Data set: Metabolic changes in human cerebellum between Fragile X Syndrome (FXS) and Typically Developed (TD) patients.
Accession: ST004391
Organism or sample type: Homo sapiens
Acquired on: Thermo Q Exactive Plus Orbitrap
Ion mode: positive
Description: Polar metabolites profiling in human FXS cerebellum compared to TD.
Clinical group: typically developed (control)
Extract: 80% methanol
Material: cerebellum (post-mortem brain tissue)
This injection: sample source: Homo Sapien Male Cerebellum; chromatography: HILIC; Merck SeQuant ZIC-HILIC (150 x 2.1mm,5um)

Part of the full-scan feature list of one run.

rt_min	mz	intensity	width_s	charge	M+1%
0.18	139.123	6.9e5	6	-	-
0.18	90.092	5.3e5	10	-	-
0.22	115.123	1.4e6	7	-	-
0.25	88.076	4.9e6	16	-	-
0.32	118.086	5.9e5	19	-	-
0.35	139.123	5.7e5	45	-	-
0.37	74.097	6.2e6	6	-	-
0.42	158.096	3.4e5	12	-	-
0.49	144.982	1.7e6	6	-	-
0.49	146.980	8.2e5	6	-	-
0.49	92.037	4.1e5	20	-	-
0.57	88.076	5.1e6	20	-	-
0.57	75.101	2.6e5	7	-	-
0.64	115.123	1.1e6	10	-	-
0.69	122.081	2.5e6	12	-	-
0.69	158.096	3.7e5	20	-	-
0.69	95.061	3.5e5	13	-	-
0.71	130.159	8.2e6	25	1	9
0.76	74.097	5.8e6	9	-	-
0.76	144.982	7.6e5	16	-	-
0.79	95.061	3.6e5	13	-	-
0.79	89.079	2.7e5	35	-	-
0.81	115.123	1.1e6	9	-	-
0.83	111.092	9.1e5	44	-	-
0.83	118.086	7.1e5	18	-	-
0.83	133.076	2.2e5	50	1	13
0.83	215.154	2.1e5	15	-	-
0.86	131.162	5.4e5	9	-	-
0.88	122.081	2.7e6	18	-	-
0.88	92.037	4.1e5	18	-	-
0.91	74.097	6.2e6	10	-	-
0.93	144.982	1.5e6	7	1	4
0.96	88.076	5.3e6	7	-	-
0.98	115.123	1.1e6	10	-	-
0.98	104.107	5.8e5	53	-	-
1.03	100.112	5.8e5	69	-	-
1.08	139.123	4.5e5	16	-	-
1.08	158.096	3.7e5	16	-	-
1.15	115.123	1.0e6	10	-	-
1.15	92.037	3.9e5	25	-	-
1.18	111.092	6.7e5	9	-	-
1.22	158.096	3.6e5	37	-	-
1.22	95.061	3.4e5	7	-	-
1.25	88.076	5.4e6	28	-	-
1.25	171.149	3.1e6	41	-	-
1.25	122.081	2.9e6	23	-	-
1.27	111.092	7.9e5	12	-	-
1.30	144.982	7.0e5	15	-	-
1.30	90.092	4.6e5	38	-	-
1.30	146.980	3.1e5	16	-	-
1.32	95.061	3.4e5	10	-	-
1.42	118.086	5.4e5	26	-	-
1.47	74.097	5.2e6	9	-	-
1.47	92.037	4.0e5	16	-	-
1.49	122.081	3.0e6	9	-	-
1.49	115.123	1.1e6	10	-	-
1.49	111.092	7.8e5	23	-	-
1.57	118.086	5.0e5	12	-	-
1.57	95.061	3.5e5	10	-	-
1.64	130.159	1.8e6	7	-	-
1.66	75.100	2.6e5	9	-	-
1.69	133.076	1.7e5	9	-	-
1.74	171.149	3.1e6	32	-	-
1.74	130.159	1.6e6	31	-	-
1.74	115.123	1.1e6	28	-	-
1.74	92.037	4.3e5	6	-	-
1.74	87.092	2.5e5	7	-	-
1.79	118.086	5.2e5	15	-	-
1.79	75.100	2.4e5	20	-	-
1.81	88.076	5.2e6	57	-	-
1.86	532.355	6.8e5	10	1	36
1.86	95.061	3.2e5	25	-	-
1.88	836.543	2.9e5	12	1	51
1.88	788.543	2.3e5	12	1	52
1.88	627.534	2.0e5	12	1	41
1.91	708.512	4.6e5	10	1	53
1.91	790.559	4.6e5	12	1	48
1.91	663.453	2.1e5	12	-	-
1.91	904.590	1.9e5	12	1	52
1.93	74.097	5.0e6	7	-	-
1.93	144.982	1.4e6	6	-	-
1.93	146.980	6.0e5	6	-	-
1.93	118.086	5.2e5	22	-	-
1.96	111.092	7.5e5	31	-	-
1.96	118.123	2.3e5	100	1	10
1.98	393.286	6.6e6	9	1	21
1.98	421.317	2.5e6	9	1	24
1.98	376.259	1.9e6	9	1	22
1.98	449.348	4.1e5	10	1	24
2.03	87.092	2.5e5	37	-	-
2.10	183.078	3.7e5	10	1	7
2.13	570.282	3.1e5	10	1	38
2.13	309.227	1.7e5	9	-	-
2.15	524.298	1.9e5	10	1	28
2.18	146.980	5.4e5	12	-	-
2.18	583.324	2.5e5	12	1	28
2.20	251.185	2.4e5	9	-	-
2.20	133.076	1.9e5	53	-	-
2.23	204.105	2.4e5	7	-	-
2.23	522.355	1.7e5	10	1	32
2.27	115.123	1.1e6	9	-	-
2.30	171.149	3.1e6	25	-	-
2.30	130.159	1.3e6	42	-	-
2.30	496.339	8.2e5	12	1	29
2.32	118.086	6.3e5	6	-	-
2.35	74.097	5.1e6	18	-	-
2.35	144.982	3.2e6	6	-	-
2.35	100.112	5.7e5	53	-	-
2.35	89.079	2.7e5	105	-	-
2.40	244.191	5.5e5	7	1	13
2.40	226.180	5.0e5	7	1	13
2.40	289.248	2.7e5	7	1	18
2.42	118.086	4.3e5	13	-	-
2.42	75.100	2.5e5	34	-	-
2.42	344.227	1.9e5	9	1	15
2.47	300.202	2.2e5	7	-	-
2.52	74.097	4.1e6	6	-	-
2.52	231.170	7.9e5	7	1	12
2.52	239.149	5.5e5	6	1	9
2.52	302.196	3.6e5	6	-	-
2.54	657.234	1.8e6	9	1	27
2.54	366.139	1.1e6	7	1	15
2.54	274.092	9.0e5	9	1	10
2.54	195.123	7.8e5	6	1	7
2.54	919.492	5.3e5	7	2	107
2.54	292.102	5.2e5	10	1	11
2.54	92.037	4.1e5	10	-	-
2.54	239.139	3.5e5	7	1	12
2.54	186.112	2.9e5	9	-	-
2.54	220.096	2.4e5	6	-	-
2.54	185.128	2.1e5	6	-	-
2.54	933.508	1.9e5	10	2	101
2.59	122.081	3.8e6	146	-	-
2.59	104.071	4.2e5	94	-	-
2.59	95.061	3.5e5	16	-	-
2.64	171.149	2.9e6	10	-	-
2.69	118.123	2.3e5	42	-	-
2.71	92.037	4.0e5	19	-	-
2.71	141.139	2.2e5	19	-	-
2.74	144.982	7.1e5	7	-	-
2.74	104.071	4.0e5	38	1	6
2.76	89.079	2.7e5	35	-	-
2.79	171.149	3.1e6	13	-	-
2.81	118.086	4.7e5	18	-	-
2.81	75.100	2.7e5	12	-	-
2.84	100.076	2.2e5	18	-	-
2.86	90.092	4.4e5	7	-	-
2.88	88.076	5.1e6	20	-	-
2.91	74.097	5.5e6	20	-	-
2.93	158.096	3.8e5	75	-	-
2.96	118.086	4.6e5	7	1	7
2.96	206.139	3.5e5	22	1	11
3.01	144.982	5.1e5	9	-	-
3.05	115.123	1.1e6	19	-	-
3.08	74.097	5.3e6	22	-	-
3.08	123.055	2.8e6	4	-	-
3.08	118.086	5.6e5	13	-	-
3.08	158.096	3.6e5	26	-	-
3.13	92.037	4.3e5	23	-	-
3.13	202.180	3.5e5	19	1	13
3.15	111.092	7.1e5	53	-	-
3.18	95.061	3.5e5	16	-	-
3.20	123.055	2.5e7	10	1	4
3.20	124.052	2.1e5	10	-	-
3.20	192.069	1.7e5	29	-	-
3.23	100.112	5.6e5	23	-	-
3.25	88.076	5.2e6	28	-	-
3.25	75.100	2.6e5	38	-	-
3.27	118.086	4.7e5	7	-	-
3.30	171.149	3.2e6	35	-	-
3.30	178.123	2.5e5	64	-	-
3.32	95.061	3.7e5	9	-	-
3.32	333.169	2.4e5	120	1	15
3.35	115.123	1.0e6	10	-	-
3.35	104.071	4.2e5	6	-	-
3.35	92.037	4.0e5	9	-	-
3.37	130.159	1.1e6	28	-	-
3.37	118.086	4.8e5	10	-	-
3.37	148.043	3.4e5	18	1	8
3.37	141.139	2.4e5	166	-	-
3.37	112.087	2.0e5	95	-	-
3.40	96.081	3.6e5	153	-	-
3.42	144.982	1.9e6	6	-	-
3.42	146.980	8.5e5	6	-	-
3.47	157.170	4.8e5	31	1	12
3.47	104.071	4.5e5	6	-	-
3.47	246.170	2.9e5	25	-	-
3.49	115.123	1.0e6	18	-	-
3.49	114.092	3.0e5	54	-	-
3.52	171.149	3.0e6	6	-	-
3.54	74.097	5.2e6	20	-	-
3.57	104.071	4.2e5	15	-	-
3.59	144.982	3.9e6	6	1	4
3.59	92.037	4.4e5	15	-	-
3.59	158.096	3.6e5	22	-	-
3.59	116.071	2.3e5	13	-	-
3.59	233.915	2.3e5	10	-	-
3.59	235.913	1.8e5	10	-	-
3.62	88.076	4.9e6	9	-	-
3.66	118.123	2.1e5	29	-	-
3.69	104.071	4.2e5	13	-	-
3.71	118.086	5.6e5	19	-	-
3.74	170.081	3.5e5	13	1	10
3.79	95.061	3.5e5	28	-	-
3.81	171.149	3.1e6	20	-	-
3.81	144.982	6.8e5	9	-	-
3.81	271.074	4.0e5	20	1	13
3.81	146.980	3.0e5	12	-	-
3.84	229.155	4.0e5	38	1	13
3.88	74.097	4.8e6	7	-	-
3.88	130.159	1.1e6	16	-	-
3.93	92.037	4.1e5	18	-	-
4.03	74.097	4.9e6	6	-	-
4.03	232.154	5.2e5	23	-	-
4.08	92.037	4.3e5	10	-	-
4.10	114.092	2.7e5	13	-	-
4.13	130.159	1.1e6	61	-	-
4.13	189.123	3.4e5	31	-	-
4.15	88.076	5.0e6	28	-	-
4.15	268.104	2.0e6	18	1	10
4.15	136.022	2.7e5	405	-	-
4.18	92.037	4.2e5	15	-	-
4.20	251.077	3.0e5	13	1	10
4.20	137.046	2.4e5	13	-	-
4.25	257.113	4.1e6	15	1	11
4.25	111.092	6.1e5	169	-	-
4.25	83.061	3.6e5	284	-	-
4.27	171.149	3.3e6	23	-	-
4.27	115.123	9.4e5	31	-	-
4.27	136.062	2.1e5	16	-	-
4.30	219.134	2.3e5	26	-	-
4.30	143.154	2.1e5	41	-	-
4.32	134.027	4.7e6	13	1	5
4.32	88.022	1.5e6	15	1	4
4.32	191.048	6.0e5	16	1	8
4.32	100.112	5.9e5	47	-	-
4.42	104.071	4.9e5	7	-	-
4.45	136.062	2.0e6	13	1	6
4.45	118.086	4.8e5	16	-	-
4.45	215.139	2.2e5	32	1	14
4.47	220.118	5.5e6	18	1	9
4.49	74.097	5.0e6	7	-	-
4.49	92.037	4.8e5	10	-	-
4.49	114.092	2.7e5	19	-	-
4.52	171.149	3.3e6	18	-	-
4.54	115.063	3.0e5	6	-	-
4.57	114.066	5.5e7	6	1	4
4.57	74.097	5.4e6	7	-	-
4.57	118.086	4.4e5	12	-	-
4.62	114.062	5.5e5	12	-	-
4.62	114.071	2.9e5	7	-	-
4.64	227.125	3.3e6	12	1	10
4.64	115.063	8.2e5	7	1	5
4.64	136.048	4.6e5	15	-	-
4.66	114.066	7.0e7	7	1	0
4.66	115.070	3.2e6	10	1	2
4.66	75.100	3.1e5	85	-	-
4.69	325.154	4.2e5	17	1	17
4.69	89.079	2.6e5	260	-	-
4.71	120.081	3.9e6	6	1	8
4.71	72.081	6.5e5	9	-	-
4.71	115.063	5.9e5	7	-	-
4.74	167.089	9.0e5	6	-	-
4.74	92.037	4.8e5	17	-	-
4.74	218.139	3.4e5	17	1	11
4.76	88.076	5.0e6	10	-	-
4.76	171.149	3.3e6	15	-	-
4.76	104.071	5.1e5	29	-	-
4.79	90.092	4.5e5	10	-	-
4.81	129.102	3.3e5	230	-	-
4.81	114.091	2.9e5	23	-	-
4.81	118.065	1.9e5	12	-	-
4.83	166.086	1.6e7	12	1	10
4.83	120.081	7.0e6	9	1	8
4.83	250.051	9.8e5	13	1	7
4.83	234.077	9.0e5	15	1	8
4.83	103.055	4.5e5	12	1	10
4.83	333.169	3.9e5	12	-	-
4.83	95.061	3.7e5	45	-	-
4.83	118.123	2.2e5	114	-	-
4.83	241.154	2.0e5	25	1	17
4.83	125.071	1.7e5	16	-	-
4.86	115.123	9.1e5	29	-	-
4.86	72.081	7.0e5	15	-	-
4.86	175.108	2.0e5	20	-	-
4.88	112.087	2.1e5	201	-	-
4.91	137.046	1.2e7	4	-	-
4.91	156.991	8.5e5	111	-	-
4.93	171.149	3.4e6	16	-	-
4.93	138.043	4.0e5	4	-	-
4.93	229.154	2.0e5	16	-	-
4.96	104.071	5.4e5	23	-	-
4.98	88.076	5.2e6	20	-	-
5.00	92.037	5.1e5	44	-	-
5.00	90.092	4.7e5	16	-	-
5.03	74.097	6.1e6	13	1	5
5.03	159.028	4.6e6	7	-	-
5.05	141.066	2.6e5	17	-	-
5.05	181.010	1.7e5	17	-	-
5.08	137.046	1.4e8	14	1	6
5.08	175.002	2.4e6	9	1	6
5.08	295.066	1.6e6	14	1	12
5.08	72.081	7.2e5	10	-	-
5.08	100.112	6.2e5	26	-	-
5.08	158.096	4.5e5	83	-	-
5.08	114.092	3.1e5	82	-	-
5.08	87.092	2.7e5	295	-	-
5.08	119.035	2.3e5	13	-	-
5.08	183.101	2.0e5	17	-	-
5.10	182.104	9.6e6	16	1	8
5.10	74.097	6.5e6	13	1	5
5.10	88.076	5.2e6	20	-	-
5.10	159.028	5.0e6	12	1	6
5.10	138.043	2.2e6	14	1	7
5.10	273.084	3.3e5	10	-	-
5.10	178.072	3.0e5	14	1	10
5.10	110.035	2.3e5	16	-	-
5.10	169.097	2.3e5	16	-	-
5.12	137.040	1.1e6	14	-	-
5.12	137.037	3.3e5	6	-	-
5.12	137.028	2.8e5	12	-	-
5.12	137.062	2.2e5	12	-	-
5.12	200.054	1.9e5	17	-	-
5.12	137.056	1.8e5	12	-	-
5.12	136.993	1.7e5	17	-	-
5.20	118.086	5.1e5	30	-	-
5.20	95.061	4.0e5	36	-	-
5.22	72.081	6.7e5	19	-	-
5.22	100.112	6.1e5	12	-	-
5.22	89.108	2.7e5	36	-	-
5.22	148.097	1.8e5	20	-	-
5.25	86.097	3.3e6	9	-	-
5.25	268.140	4.3e5	10	1	14
5.27	262.165	3.9e5	17	1	13
5.29	132.102	1.8e7	13	1	0
5.29	86.097	4.3e6	6	1	6
5.29	133.105	1.1e6	13	1	7
5.32	144.102	1.7e6	10	1	8
5.32	270.074	2.5e5	15	-	-
5.34	104.071	6.1e5	19	-	-
5.34	333.169	4.3e5	13	1	11
5.34	133.076	2.3e5	172	-	-
5.34	228.098	1.9e5	15	-	-
5.37	123.085	2.3e5	393	-	-
5.39	156.991	1.0e6	29	-	-
5.42	100.112	6.3e5	15	-	-
5.49	74.097	6.1e6	7	-	-
5.49	156.991	1.1e6	6	-	-
5.49	130.050	3.8e5	9	-	-
5.49	162.076	2.9e5	13	-	-
5.51	115.123	8.4e5	76	-	-
5.51	186.112	6.6e5	13	1	10
5.51	90.092	4.5e5	39	-	-
5.51	264.155	3.3e5	16	-	-
5.54	204.123	7.9e6	15	1	10
5.54	219.097	3.4e6	15	1	9
5.54	171.149	3.4e6	7	-	-
5.54	198.087	8.5e5	15	1	12
5.54	184.060	2.2e5	15	-	-
5.56	130.050	3.7e5	10	-	-
5.56	241.079	2.5e5	13	1	13
5.56	130.086	2.3e5	13	-	-
5.59	83.061	3.4e5	67	-	-
5.59	138.043	2.4e5	15	-	-
5.61	137.046	1.6e7	16	1	6
5.61	132.102	8.3e6	12	-	-
5.61	74.097	6.1e6	10	1	5
5.61	269.088	5.0e6	15	1	10
5.61	86.097	3.3e6	15	1	6
5.61	150.058	1.2e6	4	-	-
5.61	314.146	9.4e5	16	1	15
5.61	390.161	4.6e5	15	1	15
5.61	559.150	2.8e5	13	1	28
5.61	357.188	2.4e5	19	1	14
5.63	88.076	5.1e6	22	-	-
5.63	307.044	2.0e6	15	1	10
5.63	291.070	1.9e6	15	1	11
5.63	95.061	4.0e5	31	-	-
5.63	106.087	2.1e5	15	-	-
5.66	171.149	3.4e6	15	-	-
5.66	92.037	3.9e5	28	-	-
5.66	118.082	1.7e5	7	-	-
5.68	175.071	4.5e5	13	1	9
5.71	118.086	2.6e7	13	1	0
5.71	119.090	1.4e6	13	1	9
5.76	150.058	9.5e6	12	1	5
5.76	74.097	6.3e6	18	-	-
5.76	88.076	5.0e6	18	-	-
5.76	133.032	2.6e6	9	1	6
5.76	104.053	6.4e5	12	-	-
5.76	247.092	5.1e5	15	1	11
5.76	139.123	3.7e5	70	-	-
5.80	205.097	2.3e6	13	1	12
5.80	188.071	1.8e6	13	1	12
5.80	100.112	6.8e5	17	-	-
5.80	248.149	4.9e5	16	1	12
5.83	130.159	1.4e6	77	-	-
5.88	189.087	5.7e5	15	1	10
5.88	75.100	3.1e5	15	-	-
5.90	104.071	6.7e5	18	-	-
